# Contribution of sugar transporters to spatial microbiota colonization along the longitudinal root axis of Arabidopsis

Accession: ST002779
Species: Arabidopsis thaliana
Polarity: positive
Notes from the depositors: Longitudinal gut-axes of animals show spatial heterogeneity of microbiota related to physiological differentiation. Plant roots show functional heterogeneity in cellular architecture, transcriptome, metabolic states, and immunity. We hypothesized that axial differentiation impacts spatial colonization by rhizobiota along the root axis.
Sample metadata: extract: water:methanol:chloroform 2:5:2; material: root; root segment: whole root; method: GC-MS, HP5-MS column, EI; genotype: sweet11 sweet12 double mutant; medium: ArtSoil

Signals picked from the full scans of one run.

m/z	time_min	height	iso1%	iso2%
429.1	18.24	1.0e5	43	30
503.2	18.24	4.9e4	54	-
341.0	18.24	3.3e4	34	24
505.1	18.24	1.7e4	36	16
415.1	18.24	1.5e4	42	29
401.0	18.24	1.4e4	36	27
369.1	18.24	1.2e4	37	28
73.1	19.13	1.0e5	9	-
207.0	19.13	6.0e4	22	13
355.1	19.13	1.7e5	35	23
221.1	19.13	1.3e5	23	13
281.0	19.13	1.1e5	29	18
429.1	19.13	8.5e4	42	28
503.2	19.13	3.9e4	51	-
295.1	19.13	3.8e4	31	21
341.0	19.13	3.4e4	35	25
267.0	19.13	1.8e4	25	20
369.1	19.13	1.5e4	-	-
401.0	19.13	1.4e4	38	29
505.2	19.13	1.3e4	39	18
327.0	19.13	1.3e4	30	20
415.1	19.13	1.7e4	42	30
186.1	19.51	1.3e4	18	9
73.1	19.96	1.5e5	9	-
217.1	19.96	6.4e4	23	15
271.1	19.96	2.4e4	25	13
191.0	19.96	1.7e4	-	-
129.0	19.96	1.5e4	17	-
243.1	19.96	1.4e4	25	-
205.1	19.96	1.4e4	-	-
147.1	19.96	1.9e5	15	9
355.1	19.96	1.8e5	34	22
361.2	19.96	1.8e5	32	16
221.1	19.96	1.5e5	23	13
429.1	19.96	1.4e5	43	27
281.0	19.96	1.2e5	30	19
207.0	19.96	7.4e4	21	13
295.1	19.96	4.9e4	30	19
341.0	19.96	3.8e4	32	22
503.1	19.96	3.1e4	48	-
437.2	19.96	2.8e4	38	22
169.0	19.96	2.2e4	17	9
369.1	19.96	2.1e4	37	26
267.0	19.96	1.9e4	25	19
103.0	19.96	1.8e4	12	-
401.0	19.96	1.6e4	-	-
327.0	19.96	1.4e4	30	26
505.2	19.96	1.3e4	38	15
451.2	19.96	1.2e4	38	22
415.1	19.97	1.7e4	38	30
239.2	20.11	1.4e4	21	4
185.1	20.58	3.3e4	12	-
204.1	20.67	1.5e4	25	-
73.1	20.74	1.0e5	10	-
355.1	20.74	1.5e5	35	23
221.1	20.74	1.4e5	23	14
429.1	20.74	1.3e5	41	29
281.0	20.74	1.2e5	27	18
207.0	20.74	7.8e4	22	14
295.1	20.74	4.8e4	33	20
503.2	20.74	4.7e4	46	-
341.0	20.74	3.7e4	34	23
369.1	20.74	2.4e4	40	22
267.0	20.74	1.9e4	28	22
505.2	20.74	1.7e4	36	15
415.0	20.74	1.6e4	42	-
401.0	20.74	1.5e4	-	-
327.0	20.74	1.3e4	34	23
267.2	21.12	1.6e4	26	-
267.2	21.19	2.0e4	-	-
221.1	21.47	1.3e5	23	14
281.0	21.47	1.1e5	29	17
73.1	21.47	9.0e4	10	-
295.1	21.47	4.7e4	28	18
369.1	21.47	2.2e4	40	25
267.0	21.47	1.9e4	28	22
327.0	21.47	1.2e4	29	24
355.1	21.47	1.4e5	35	24
429.1	21.47	9.4e4	44	-
503.2	21.47	3.8e4	54	-
341.0	21.47	3.4e4	31	26
431.1	21.47	2.9e4	31	12
505.2	21.47	1.4e4	35	15
415.1	21.47	1.4e4	38	30
401.0	21.47	1.3e4	40	28
217.1	21.63	1.6e4	-	-
191.0	21.63	1.6e4	19	-
324.1	21.95	1.4e4	35	13
361.2	21.95	1.3e4	33	17
204.1	21.99	9.8e4	20	9
191.0	21.99	2.3e4	18	-
217.1	21.99	2.1e4	-	-
73.1	22.15	8.9e4	10	-
327.0	22.15	1.3e4	33	-
355.1	22.15	1.4e5	37	22
221.1	22.15	1.4e5	24	14
281.0	22.15	1.1e5	30	18
429.1	22.15	1.0e5	45	29
295.1	22.15	5.1e4	29	18
341.0	22.15	3.8e4	33	24
